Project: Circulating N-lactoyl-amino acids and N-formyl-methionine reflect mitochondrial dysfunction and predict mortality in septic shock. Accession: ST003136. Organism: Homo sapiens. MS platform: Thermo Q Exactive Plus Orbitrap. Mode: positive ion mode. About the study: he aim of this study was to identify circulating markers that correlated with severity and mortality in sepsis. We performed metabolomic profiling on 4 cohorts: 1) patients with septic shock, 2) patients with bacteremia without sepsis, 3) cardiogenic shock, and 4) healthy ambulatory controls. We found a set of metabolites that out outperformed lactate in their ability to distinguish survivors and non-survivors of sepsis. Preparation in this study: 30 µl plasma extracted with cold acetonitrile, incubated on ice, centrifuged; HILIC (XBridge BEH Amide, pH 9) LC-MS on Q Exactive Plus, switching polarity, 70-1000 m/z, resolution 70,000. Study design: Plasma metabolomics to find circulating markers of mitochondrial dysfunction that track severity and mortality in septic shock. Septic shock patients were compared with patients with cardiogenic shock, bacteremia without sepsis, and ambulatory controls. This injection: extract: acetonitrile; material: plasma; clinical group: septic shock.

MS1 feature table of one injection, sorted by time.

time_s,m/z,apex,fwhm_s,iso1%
274,185.092,8.1e4,6,-
274,200.128,6.1e4,5,-
275,275.068,1.1e6,5,-
275,141.066,4.3e5,6,-
275,329.080,4.2e5,5,-
275,351.062,3.9e5,5,-
275,228.117,2.4e5,5,-
275,206.102,2.4e5,6,-
275,285.101,1.1e5,5,-
275,252.090,9.2e4,6,-
275,387.085,9.0e4,7,-
276,418.024,8.1e5,8,20
276,191.150,5.4e5,7,-
276,519.088,4.4e5,7,-
276,390.009,3.4e5,6,-
276,433.999,2.0e5,6,-
276,184.528,1.4e5,7,-
276,644.619,1.0e5,6,-
278,396.043,9.8e5,8,18
278,743.176,5.1e5,5,59
278,118.094,4.9e5,7,-
278,125.004,3.5e5,7,-
278,88.076,3.3e5,6,-
278,338.236,3.0e5,5,-
278,126.012,2.7e5,7,-
278,502.191,2.6e5,9,23
278,324.058,2.6e5,5,-
278,503.615,2.6e5,6,-
278,258.024,2.4e5,8,-
278,440.006,2.0e5,9,-
278,361.069,2.0e5,6,-
278,227.005,1.9e5,6,-
278,156.022,1.7e5,7,-
278,167.027,1.5e5,7,-
278,243.065,1.3e5,6,-
279,273.121,4.2e5,6,-
279,598.210,3.9e5,5,32
279,211.144,2.0e5,7,-
279,561.072,1.9e5,8,30
279,732.184,1.7e5,5,-
279,491.114,1.6e5,5,-
279,258.144,8.8e4,6,-
279,92.037,8.2e4,49,-
280,156.042,1.0e6,8,-
280,249.181,7.0e5,6,-
280,287.196,6.7e5,5,-
280,283.163,6.4e5,6,-
280,328.139,6.1e5,11,17
280,236.162,4.9e5,5,-
280,260.149,3.4e5,6,-
280,292.150,3.4e5,6,-
280,307.186,2.4e5,5,-
280,334.159,2.0e5,11,-
280,222.183,1.8e5,6,-
280,212.091,1.4e5,6,-
280,183.033,1.4e5,8,-
280,275.196,1.3e5,5,-
280,562.321,6.2e4,5,-
281,130.086,7.3e5,7,-
281,105.104,5.1e5,11,-
281,294.213,1.5e5,5,-
281,442.197,1.5e5,7,-
281,310.149,1.0e5,9,-
282,118.128,6.5e5,5,-
282,129.102,5.8e5,6,-
282,419.622,3.6e5,7,42
282,499.132,2.3e5,6,-
282,386.116,1.8e5,15,-
282,301.118,1.8e5,6,-
282,227.102,1.3e5,7,-
282,494.176,1.3e5,5,-
282,882.200,1.2e5,7,-
283,98.096,1.2e6,6,-
283,202.155,7.4e5,6,-
283,177.134,5.6e5,6,-
283,402.077,5.3e5,6,-
283,244.079,2.9e5,5,-
283,166.107,2.9e5,6,-
283,200.037,2.9e5,8,-
283,144.096,2.8e5,7,-
283,411.049,2.5e5,4,-
283,182.027,1.5e5,8,-
283,178.086,1.3e5,6,-
283,90.091,1.2e5,56,-
283,408.099,1.1e5,5,-
283,132.044,8.8e4,6,-
283,507.163,8.1e4,5,-
283,311.037,8.0e4,6,-
285,351.062,6.5e5,7,15
285,207.058,4.6e5,9,-
285,329.080,4.5e5,8,-
285,140.016,3.4e5,8,-
285,104.100,2.3e5,14,-
285,140.082,2.2e5,9,-
285,367.036,1.4e5,5,-
285,269.059,1.1e5,9,-
285,104.125,5.8e4,6,-
286,119.049,1.1e6,5,-
286,417.160,8.3e5,5,-
286,358.113,7.4e5,8,17
